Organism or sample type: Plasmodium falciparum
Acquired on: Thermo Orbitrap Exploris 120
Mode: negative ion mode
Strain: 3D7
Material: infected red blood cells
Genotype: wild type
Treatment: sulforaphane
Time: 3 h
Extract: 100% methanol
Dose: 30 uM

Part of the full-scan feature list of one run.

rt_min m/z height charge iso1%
7.11 591.343 4.2e5 1 32
7.11 547.317 2.9e5 - -
7.13 716.303 1.0e5 - -
7.13 360.128 7.1e4 - -
7.13 342.150 7.1e4 - -
7.14 499.252 2.4e5 - -
7.14 71.014 2.3e5 - -
7.16 105.936 2.4e5 - -
7.16 130.051 1.3e5 - -
7.17 359.125 3.6e5 - -
7.17 569.265 3.1e5 - -
7.19 412.220 4.1e5 1 23
7.19 297.041 2.7e5 - -
7.19 93.020 6.5e4 - -
7.20 253.086 8.7e4 - -
7.20 382.173 7.0e4 - -
7.20 664.429 6.6e4 - -
7.23 185.082 4.3e5 1 10
7.23 637.418 9.3e4 - -
7.23 120.012 7.4e4 - -
7.25 116.929 9.3e4 - -
7.25 583.252 6.8e4 - -
7.26 214.833 7.1e4 - -
7.32 650.319 7.2e4 - -
7.32 283.256 7.1e4 - -
7.34 377.142 1.1e5 - -
7.34 205.832 6.9e4 - -
7.35 96.970 1.5e5 - -
7.35 295.182 7.6e4 - -
7.37 649.411 1.1e5 - -
7.37 134.047 9.8e4 - -
7.37 732.529 7.2e4 - -
7.38 548.321 7.0e4 - -
7.43 185.106 1.4e5 - -
7.43 491.229 7.8e4 - -
7.43 93.020 6.8e4 - -
7.45 996.670 1.1e5 - -
7.45 253.131 9.6e4 - -
7.45 616.339 6.5e4 - -
7.46 237.083 2.0e5 - -
7.46 110.976 1.6e5 - -
7.46 364.819 8.5e4 - -
7.46 328.045 7.4e4 - -
7.48 341.183 1.3e5 - -
7.48 173.093 9.4e4 - -
7.48 534.235 8.6e4 - -
7.48 203.834 8.2e4 - -
7.49 789.481 1.8e5 1 49
7.49 579.282 1.3e5 - -
7.49 283.256 7.4e4 - -
7.51 144.965 1.9e5 - -
7.51 421.220 7.1e4 - -
7.54 547.733 3.3e5 2 53
7.54 411.057 9.3e4 - -
7.54 181.051 8.6e4 - -
7.54 286.079 7.4e4 - -
7.55 708.260 6.9e4 - -
7.57 76.604 6.3e5 - -
7.57 267.066 2.7e5 - -
7.58 275.047 7.2e4 - -
7.60 160.061 1.4e5 - -
7.61 237.083 3.0e5 - -
7.63 184.061 7.1e4 - -
7.66 165.041 2.9e5 - -
7.66 217.083 2.5e5 - -
7.66 143.108 2.0e5 - -
7.67 918.601 1.2e5 - -
7.67 716.303 1.1e5 - -
7.67 615.235 8.2e4 - -
7.67 93.020 7.9e4 - -
7.67 129.019 7.7e4 - -
7.67 187.072 7.7e4 - -
7.69 237.084 3.5e5 - -
7.69 377.135 1.4e5 - -
7.69 703.407 6.8e4 - -
7.70 101.734 1.2e5 - -
7.70 693.430 7.7e4 - -
7.70 693.376 6.6e4 - -
7.72 455.182 4.4e5 1 23
7.72 259.073 3.6e5 - -
7.72 251.071 1.8e5 - -
7.72 689.388 1.2e5 - -
7.72 417.189 8.5e4 - -
7.73 335.068 2.9e5 - -
7.73 93.020 7.0e4 - -
7.73 357.648 6.6e4 - -
7.75 623.333 7.5e5 - -
7.75 917.602 4.8e5 - -
7.75 686.278 1.9e5 - -
7.75 72.588 1.7e5 - -
7.75 515.283 1.3e5 - -
7.75 689.465 1.0e5 - -
7.76 423.093 1.1e5 - -
7.80 416.187 5.8e5 - -
7.80 76.715 2.9e5 - -
7.80 624.337 2.7e5 - -
7.80 529.299 8.7e4 - -
7.80 891.382 7.8e4 - -
7.81 481.161 1.7e5 - -
7.81 450.175 1.4e5 - -
7.81 655.278 1.3e5 - -
7.84 96.977 7.1e4 - -
7.87 637.349 1.7e5 - -
7.87 641.091 1.2e5 - -
7.89 531.275 2.2e5 - -
7.89 165.075 1.4e5 - -
7.89 237.108 9.4e4 - -
7.89 790.551 6.9e4 - -
7.89 588.307 6.6e4 - -
7.90 237.084 5.7e5 - -
7.90 199.145 8.8e4 - -
7.92 186.045 6.5e5 - -
7.92 689.467 1.2e5 - -
7.92 175.061 6.9e4 - -
7.93 761.459 4.1e5 1 42
7.93 329.249 9.6e4 - -
7.93 185.155 7.2e4 - -
7.95 735.272 2.6e5 1 32
7.95 254.067 1.2e5 - -
7.95 213.186 8.2e4 - -
7.98 924.377 1.5e5 1 62
7.98 170.997 1.4e5 - -
7.98 239.098 1.2e5 - -
7.98 93.021 8.6e4 - -
7.98 555.224 8.0e4 - -
7.99 499.168 9.4e4 - -
7.99 317.126 9.1e4 - -
7.99 372.141 8.7e4 - -
8.01 373.130 2.7e5 1 23
8.01 331.055 1.4e5 - -
8.01 482.073 1.3e5 - -
8.01 283.256 8.4e4 - -
8.01 345.111 8.2e4 - -
8.02 247.093 5.0e5 - -
8.02 469.196 1.4e5 - -
8.02 763.455 1.3e5 - -
8.02 139.007 7.9e4 - -
8.02 744.557 7.9e4 - -
8.02 524.177 7.7e4 - -
8.02 483.212 7.6e4 - -
8.04 438.236 1.0e5 - -
8.04 326.024 7.7e4 - -
8.05 323.050 6.6e4 - -
8.07 131.035 6.7e4 - -
8.08 321.053 2.1e5 - -
8.08 280.236 1.7e5 - -
8.10 84.951 4.2e5 - -
8.10 237.077 3.0e5 - -
8.10 93.020 8.4e4 - -
8.10 89.028 7.4e4 - -
8.10 299.202 7.0e4 - -
8.11 99.009 8.0e4 - -
8.14 237.073 3.2e5 - -
8.14 237.053 9.5e4 - -
8.16 359.125 8.9e4 - -
8.16 92.022 8.3e4 - -
8.17 79.958 1.7e5 - -
8.19 116.035 1.0e5 - -
8.19 716.288 8.6e4 - -
8.19 512.203 7.9e4 - -
8.19 389.270 6.8e4 - -
8.20 111.020 7.0e4 - -
8.23 237.077 7.3e5 - -
8.23 237.106 6.7e5 - -
8.23 463.260 4.6e5 - -
8.23 91.040 4.2e5 - -
8.23 337.017 3.3e5 - -
8.23 692.427 3.1e5 - -
8.23 655.298 1.7e5 - -
8.23 91.030 1.5e5 - -
8.23 191.020 1.3e5 - -
8.23 144.067 9.1e4 - -
8.25 125.900 2.2e5 - -
8.25 300.095 9.9e4 - -
8.25 127.897 8.4e4 - -
8.27 237.108 4.1e5 - -
8.28 417.199 2.2e5 - -
8.28 93.020 8.1e4 - -
8.28 420.164 7.3e4 - -
8.28 236.876 6.8e4 - -
8.30 475.212 2.9e5 - -
8.30 79.958 2.8e5 - -
8.30 179.989 8.7e4 - -
8.31 521.204 1.2e5 - -
8.31 129.092 1.1e5 - -
8.33 131.091 3.0e5 - -
8.33 475.168 3.0e5 - -
8.33 240.099 1.9e5 - -
8.33 479.182 1.0e5 - -
8.33 326.024 9.9e4 - -
8.34 954.388 1.3e5 - -
8.34 475.159 1.1e5 - -
8.34 464.263 1.1e5 - -
8.34 240.084 1.1e5 - -
8.36 123.902 4.6e5 - -
8.36 79.957 3.9e5 - -
8.36 225.125 1.3e5 - -
8.36 304.236 9.1e4 - -
8.37 237.043 1.2e5 - -
8.37 237.143 1.1e5 - -
8.39 953.385 2.9e5 - -
8.39 125.899 1.4e5 - -
8.39 132.868 9.6e4 - -
8.39 199.134 6.6e4 - -
8.40 237.069 2.7e5 - -
8.40 237.071 1.6e5 - -
8.40 90.010 6.5e4 - -
8.42 237.112 2.4e5 - -
8.42 283.256 9.3e4 - -
8.42 371.066 8.3e4 - -
8.42 93.020 8.2e4 - -
8.42 299.259 6.7e4 - -
8.43 498.232 2.5e5 1 17
8.45 352.064 1.2e5 - -
8.45 313.078 1.0e5 - -
8.45 237.050 9.8e4 - -
8.45 373.173 9.2e4 - -
8.45 112.052 7.3e4 - -
8.45 475.159 7.2e4 - -
8.46 689.397 9.7e4 - -
8.46 744.557 6.5e4 - -
8.48 441.166 5.4e5 - -
8.49 76.715 2.8e5 - -
8.49 611.272 1.6e5 - -
8.49 689.389 1.5e5 - -
8.49 258.098 1.1e5 - -
8.49 737.199 6.5e4 - -
8.51 689.467 1.2e5 - -
8.52 442.170 1.4e5 - -
8.52 924.377 1.4e5 1 51
8.52 91.040 1.0e5 - -
8.52 107.934 8.4e4 - -
8.54 384.145 2.6e5 - -
8.54 735.273 2.5e5 1 29
8.54 155.010 2.4e5 - -
8.54 74.025 1.5e5 - -
8.54 111.020 1.4e5 - -
8.54 512.203 1.3e5 - -
8.54 686.278 1.3e5 1 42
8.54 499.100 8.8e4 - -
8.54 529.299 7.1e4 - -
8.54 311.296 6.6e4 - -
8.55 513.147 1.4e5 - -
8.55 277.217 8.8e4 - -
8.55 505.172 8.3e4 - -
8.57 592.270 1.7e5 1 25
8.57 471.176 1.7e5 - -
8.57 721.204 1.5e5 - -
8.57 93.021 1.0e5 - -
8.57 190.583 8.2e4 - -
8.57 708.260 7.3e4 - -
8.58 259.073 4.8e5 - -
8.58 267.073 1.8e5 - -
8.58 116.035 1.6e5 - -
8.58 544.175 1.3e5 1 31
8.58 689.458 9.8e4 - -
8.58 354.170 9.7e4 - -
8.58 570.245 8.5e4 - -
8.58 275.047 7.9e4 - -
8.58 382.129 7.0e4 - -
8.58 524.177 6.5e4 - -
8.60 534.235 1.7e5 1 25
8.60 423.093 1.2e5 - -
8.60 101.734 1.1e5 - -
8.60 426.135 9.5e4 - -
8.61 411.057 2.0e5 - -
8.61 292.203 1.9e5 - -
8.61 203.067 1.3e5 - -
8.61 227.092 8.5e4 - -
8.61 483.213 7.4e4 - -
8.61 357.141 7.1e4 - -
8.63 157.051 1.5e5 - -
8.63 305.081 1.4e5 - -
8.63 389.270 8.4e4 - -
8.63 577.771 7.4e4 - -
8.63 591.257 7.0e4 - -
8.63 548.321 6.7e4 - -
8.64 238.108 2.0e5 - -
8.64 847.590 7.0e4 - -
8.64 659.267 6.5e4 - -
8.66 784.150 2.6e5 1 28
8.66 399.250 2.5e5 1 22
8.66 598.382 2.1e5 1 35
8.66 717.485 1.7e5 1 41
8.66 794.555 1.0e5 - -
8.66 235.121 9.8e4 - -
8.66 381.203 8.9e4 - -
8.66 404.155 7.4e4 - -
8.66 835.534 7.3e4 - -
8.67 305.216 5.1e5 - -
8.67 221.155 1.4e5 - -
8.67 296.136 1.2e5 - -
8.67 173.082 9.6e4 - -
8.69 82.030 1.0e5 - -
8.69 225.099 8.5e4 - -
8.69 316.151 8.4e4 - -
8.69 732.521 7.1e4 - -
8.69 773.486 7.1e4 - -
8.71 713.474 6.1e5 1 38
8.71 372.222 3.6e5 - -
8.71 169.098 1.2e5 - -
8.71 611.402 1.1e5 1 39
8.71 265.148 8.8e4 - -
8.72 789.549 1.2e5 - -
8.72 353.158 1.1e5 - -
8.72 91.030 1.1e5 - -
8.72 201.077 7.7e4 - -
8.72 172.958 7.0e4 - -
8.74 386.238 3.3e5 - -
8.74 742.540 1.6e5 - -
8.75 164.035 1.4e5 - -
8.75 589.328 1.3e5 - -
8.75 306.219 8.2e4 - -
8.75 503.352 8.1e4 - -
8.77 795.433 5.9e5 1 52
8.77 126.020 5.0e5 1 7
8.77 194.906 4.6e5 - -
8.77 567.270 1.8e5 - -
8.77 267.066 1.7e5 - -
8.77 593.323 1.1e5 - -
8.77 682.349 1.0e5 - -
8.77 206.047 9.4e4 - -
8.77 761.513 7.1e4 - -
8.77 293.196 6.9e4 - -
8.78 278.188 2.5e5 - -
8.78 377.142 1.8e5 - -
8.78 127.076 1.5e5 - -
8.78 592.347 1.3e5 - -
8.80 437.168 3.9e5 1 22
8.80 596.367 3.8e5 1 30
8.80 847.655 7.7e4 - -
8.80 861.550 6.8e4 - -
8.80 75.278 6.6e4 - -
8.81 955.689 3.3e5 1 62
8.81 715.470 1.8e5 - -
8.81 119.035 1.2e5 - -
8.81 745.513 1.1e5 1 55
8.81 227.104 9.7e4 - -
8.81 876.690 8.7e4 - -
8.81 822.536 6.9e4 1 62
8.83 623.403 4.8e5 1 38
8.83 81.059 1.7e5 - -
8.83 245.114 1.5e5 - -
8.83 82.616 1.1e5 - -
8.83 308.057 1.1e5 - -
8.83 983.720 9.2e4 - -
8.83 548.312 7.0e4 - -
8.84 233.078 5.4e5 1 12
8.84 363.120 1.5e5 - -
8.84 771.568 1.1e5 - -
8.84 168.050 9.1e4 - -
8.84 189.088 7.7e4 - -
8.84 637.429 7.7e4 - -
8.84 533.253 7.4e4 - -
8.84 261.138 6.8e4 - -
8.86 969.705 2.3e5 - -
8.86 176.002 1.3e5 - -
8.86 140.072 7.6e4 - -
8.87 194.906 4.6e5 - -
8.87 547.317 3.2e5 - -
8.87 143.915 2.2e5 - -
8.87 587.231 2.1e5 - -
8.87 134.895 1.5e5 - -
8.87 567.271 1.5e5 - -
8.87 716.474 9.9e4 - -
8.89 591.344 3.5e5 - -
8.89 731.528 3.4e5 - -
8.89 445.699 1.5e5 2 53
8.89 279.099 8.1e4 - -
8.89 667.440 7.5e4 - -
8.89 570.245 6.9e4 - -
8.91 148.044 6.3e5 1 7
8.91 892.406 3.1e5 1 38
8.91 232.083 2.2e5 - -
8.91 423.152 1.9e5 - -
8.91 513.211 1.9e5 - -
8.91 970.708 1.5e5 1 31
8.91 663.426 1.2e5 1 42
8.91 759.559 1.2e5 - -
8.91 187.061 1.1e5 - -
8.91 677.443 8.6e4 1 40
8.91 531.255 7.0e4 - -
8.91 273.109 7.0e4 - -
8.92 185.093 7.1e5 1 8
8.92 534.197 2.0e5 1 20
8.92 716.175 1.1e5 - -
8.92 722.207 8.1e4 - -
8.94 694.193 7.7e5 - -
8.94 170.997 1.5e5 - -
8.94 506.091 1.1e5 - -
8.95 306.062 1.4e5 - -
8.97 443.124 8.0e4 - -
8.98 505.087 5.1e5 - -
8.98 721.204 2.7e5 - -
8.98 179.056 1.7e5 - -
9.00 775.312 1.4e5 - -
9.00 444.210 1.3e5 - -
9.00 426.083 1.1e5 - -
9.00 1005.170 7.0e4 - -
9.01 76.970 1.7e5 - -
